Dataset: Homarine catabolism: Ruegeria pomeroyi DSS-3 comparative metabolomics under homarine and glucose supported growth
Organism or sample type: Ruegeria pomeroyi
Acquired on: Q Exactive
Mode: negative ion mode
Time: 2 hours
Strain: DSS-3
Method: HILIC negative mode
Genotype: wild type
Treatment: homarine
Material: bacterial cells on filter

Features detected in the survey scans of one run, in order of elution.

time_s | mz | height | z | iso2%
496 | 283.6377 | 3.8e4 | - | -
497 | 176.9040 | 1.0e5 | - | -
497 | 74.9926 | 4.6e4 | - | -
497 | 187.0971 | 4.0e4 | - | -
498 | 65.0133 | 2.8e5 | - | -
498 | 68.0130 | 2.7e5 | - | -
498 | 150.0664 | 1.9e5 | - | -
498 | 224.7625 | 1.7e5 | - | -
498 | 95.0239 | 1.2e5 | - | -
498 | 304.6804 | 9.7e4 | - | -
498 | 146.0714 | 8.3e4 | - | -
498 | 162.0777 | 5.9e4 | - | -
498 | 94.0286 | 5.5e4 | - | -
498 | 135.0666 | 5.5e4 | - | -
500 | 146.0350 | 4.7e4 | - | -
500 | 185.0823 | 3.7e4 | - | -
501 | 163.0617 | 2.2e5 | - | -
501 | 121.0509 | 1.9e5 | - | -
501 | 159.0668 | 1.4e5 | - | -
501 | 61.0359 | 1.1e5 | - | -
501 | 108.0191 | 1.0e5 | - | -
501 | 149.0459 | 7.7e4 | - | -
501 | 137.0347 | 7.1e4 | - | -
501 | 336.3273 | 5.9e4 | - | -
501 | 184.0621 | 5.5e4 | - | -
501 | 140.9850 | 5.2e4 | - | -
501 | 161.0825 | 5.0e4 | - | -
501 | 123.8497 | 4.8e4 | - | -
501 | 210.0781 | 4.3e4 | - | -
502 | 90.0085 | 5.3e4 | - | -
503 | 93.0082 | 8.4e4 | - | -
503 | 113.0346 | 5.1e4 | - | -
503 | 152.0457 | 5.0e4 | - | -
503 | 164.0457 | 3.1e4 | - | -
504 | 299.6852 | 1.6e5 | - | -
504 | 61.0260 | 4.4e4 | - | -
505 | 84.0191 | 6.7e4 | - | -
505 | 119.0604 | 5.8e4 | - | -
505 | 119.0240 | 4.9e4 | - | -
505 | 61.0153 | 4.9e4 | - | -
505 | 112.0141 | 4.2e4 | - | -
505 | 120.9083 | 4.2e4 | - | -
505 | 115.0025 | 4.1e4 | - | -
506 | 292.0048 | 5.9e4 | - | -
506 | 108.0556 | 5.6e4 | - | -
506 | 290.0070 | 3.8e4 | - | -
506 | 300.6846 | 3.2e4 | - | -
507 | 222.8170 | 4.4e4 | - | -
507 | 334.8565 | 3.9e4 | - | -
507 | 87.0187 | 3.2e4 | - | -
508 | 61.0163 | 6.6e4 | - | -
509 | 129.0546 | 4.2e4 | - | -
512 | 61.0169 | 1.0e5 | - | -
512 | 333.8592 | 1.0e5 | - | -
512 | 408.8389 | 6.3e4 | - | -
514 | 242.0782 | 1.4e5 | - | -
514 | 61.0055 | 3.6e4 | - | -
514 | 392.8259 | 3.4e4 | - | -
514 | 82.0398 | 2.0e5 | - | -
514 | 133.0509 | 1.6e5 | - | -
514 | 410.8368 | 9.1e4 | - | -
514 | 67.0289 | 6.8e4 | - | -
514 | 149.0459 | 4.9e4 | - | -
514 | 160.0508 | 4.6e4 | - | -
514 | 200.0937 | 3.6e4 | - | -
515 | 159.0667 | 1.5e5 | - | -
515 | 186.0778 | 1.5e5 | - | -
515 | 108.0556 | 6.4e4 | - | -
515 | 122.9665 | 5.3e4 | - | -
515 | 133.0397 | 4.0e4 | - | -
515 | 216.0887 | 3.9e4 | - | -
516 | 172.0621 | 4.4e4 | - | -
518 | 91.0208 | 1.1e5 | - | -
518 | 128.0091 | 1.0e5 | - | -
518 | 192.1023 | 6.4e4 | - | -
518 | 152.0457 | 4.5e4 | - | -
518 | 292.1920 | 4.3e4 | - | -
518 | 135.0554 | 4.2e4 | - | -
518 | 115.0056 | 4.0e4 | - | -
518 | 162.9591 | 4.0e4 | - | -
518 | 165.0403 | 3.3e4 | - | -
519 | 194.9393 | 1.1e5 | - | -
519 | 174.9540 | 9.0e4 | - | -
519 | 310.9022 | 6.2e4 | - | -
519 | 259.7316 | 6.0e4 | - | -
519 | 221.1544 | 5.6e4 | - | -
520 | 175.0207 | 8.8e4 | - | -
520 | 74.9926 | 5.8e4 | - | -
520 | 257.7336 | 5.4e4 | - | -
520 | 156.9431 | 4.0e4 | - | -
521 | 173.9568 | 1.5e5 | - | -
521 | 214.0803 | 1.5e5 | - | -
521 | 61.0167 | 9.5e4 | - | -
521 | 123.9010 | 8.4e4 | - | -
521 | 116.0243 | 4.8e4 | - | -
521 | 283.6376 | 4.5e4 | - | -
521 | 157.0114 | 4.1e4 | - | -
521 | 176.8167 | 4.1e4 | - | -
521 | 89.0133 | 3.7e4 | - | -
522 | 194.9054 | 1.1e5 | - | -
522 | 178.8146 | 6.6e4 | - | -
522 | 211.7859 | 5.2e4 | - | -
522 | 115.0036 | 5.0e4 | - | -
522 | 125.8989 | 3.9e4 | - | -
522 | 87.0188 | 3.6e4 | - | -
523 | 68.0130 | 2.8e5 | - | -
523 | 65.0133 | 2.3e5 | - | -
523 | 136.0506 | 1.7e5 | - | -
523 | 150.0664 | 1.6e5 | - | -
523 | 157.0511 | 1.4e5 | - | -
523 | 122.0349 | 1.3e5 | - | -
523 | 111.0552 | 1.0e5 | - | -
523 | 177.0775 | 1.0e5 | - | -
523 | 97.0395 | 9.0e4 | - | -
523 | 108.0192 | 7.4e4 | - | -
523 | 173.0824 | 7.2e4 | - | -
523 | 96.0555 | 6.5e4 | - | -
523 | 146.0350 | 5.2e4 | - | -
523 | 151.0252 | 5.1e4 | - | -
523 | 225.0890 | 4.5e4 | - | -
523 | 336.3275 | 4.0e4 | - | -
523 | 234.9213 | 3.1e4 | - | -
524 | 93.0334 | 2.0e5 | - | -
524 | 210.0590 | 1.4e5 | - | -
524 | 213.7834 | 8.5e4 | - | -
524 | 69.0082 | 7.0e4 | - | -
524 | 72.0079 | 6.3e4 | - | -
524 | 116.0706 | 6.1e4 | - | -
524 | 82.0479 | 4.6e4 | - | -
524 | 154.0865 | 4.4e4 | - | -
524 | 76.0110 | 3.3e4 | - | -
525 | 235.9534 | 7.9e4 | - | -
525 | 63.9994 | 6.4e4 | - | -
525 | 215.7809 | 5.3e4 | - | -
525 | 136.8765 | 5.3e4 | - | -
525 | 115.0389 | 5.2e4 | - | -
525 | 138.8743 | 4.9e4 | - | -
525 | 61.0260 | 3.8e4 | - | -
526 | 136.0120 | 1.2e5 | - | -
526 | 364.8892 | 8.6e4 | - | -
526 | 90.9702 | 7.6e4 | - | -
526 | 92.0494 | 7.2e4 | - | -
526 | 82.9597 | 4.3e4 | - | -
527 | 214.0814 | 1.3e5 | - | -
527 | 287.9116 | 1.1e5 | - | -
527 | 366.8861 | 5.2e4 | - | -
527 | 189.0155 | 4.0e4 | - | -
528 | 311.1688 | 4.0e4 | - | -
529 | 289.9086 | 4.8e4 | - | -
529 | 61.0060 | 4.0e4 | - | -
530 | 170.8325 | 1.1e5 | - | -
530 | 304.9338 | 5.9e4 | - | -
530 | 233.9240 | 3.7e4 | - | -
530 | 146.0714 | 5.2e4 | - | -
530 | 135.0554 | 4.0e4 | - | -
530 | 61.0269 | 3.8e4 | - | -
531 | 124.1208 | 1.3e5 | - | -
531 | 168.8355 | 8.4e4 | - | -
531 | 172.8297 | 5.9e4 | - | -
532 | 293.1145 | 3.7e4 | - | -
533 | 115.0057 | 3.8e4 | - | -
534 | 134.0350 | 2.1e5 | - | -
534 | 202.0729 | 5.5e4 | - | -
534 | 135.0666 | 3.8e4 | - | -
534 | 107.0371 | 3.5e4 | - | -
535 | 189.0768 | 8.6e4 | - | -
535 | 152.8828 | 6.7e4 | - | -
535 | 129.0547 | 4.0e4 | - | -
536 | 138.0186 | 6.4e4 | - | -
536 | 164.0345 | 4.6e4 | - | -
536 | 317.0589 | 4.2e4 | - | -
536 | 238.1277 | 4.1e4 | - | -
537 | 273.1013 | 4.8e4 | - | -
537 | 294.1796 | 4.0e4 | - | -
538 | 122.0349 | 1.4e5 | - | -
538 | 72.9919 | 7.1e4 | - | -
538 | 144.0557 | 7.0e4 | - | -
538 | 96.9589 | 6.2e4 | - | -
538 | 74.9607 | 6.1e4 | - | -
538 | 268.9014 | 4.5e4 | - | -
540 | 329.1528 | 6.2e4 | - | -
540 | 330.1658 | 5.4e4 | - | -
540 | 159.9045 | 4.4e4 | - | -
540 | 133.0396 | 4.3e4 | - | -
540 | 329.1719 | 3.4e4 | - | -
541 | 173.8281 | 9.1e4 | - | -
541 | 61.0164 | 6.9e4 | - | -
541 | 282.9847 | 3.4e4 | - | -
542 | 188.0922 | 1.7e5 | - | -
542 | 157.9074 | 1.3e5 | - | -
542 | 135.8938 | 7.4e4 | - | -
542 | 170.9961 | 6.1e4 | - | -
542 | 319.0559 | 4.2e4 | - | -
542 | 212.9355 | 3.2e4 | - | -
543 | 136.8906 | 2.0e5 | - | -
543 | 155.9102 | 1.6e5 | - | -
543 | 212.9281 | 9.3e4 | - | -
543 | 127.0753 | 3.1e4 | - | -
544 | 246.9136 | 3.3e4 | - | -
544 | 259.1300 | 1.7e5 | - | -
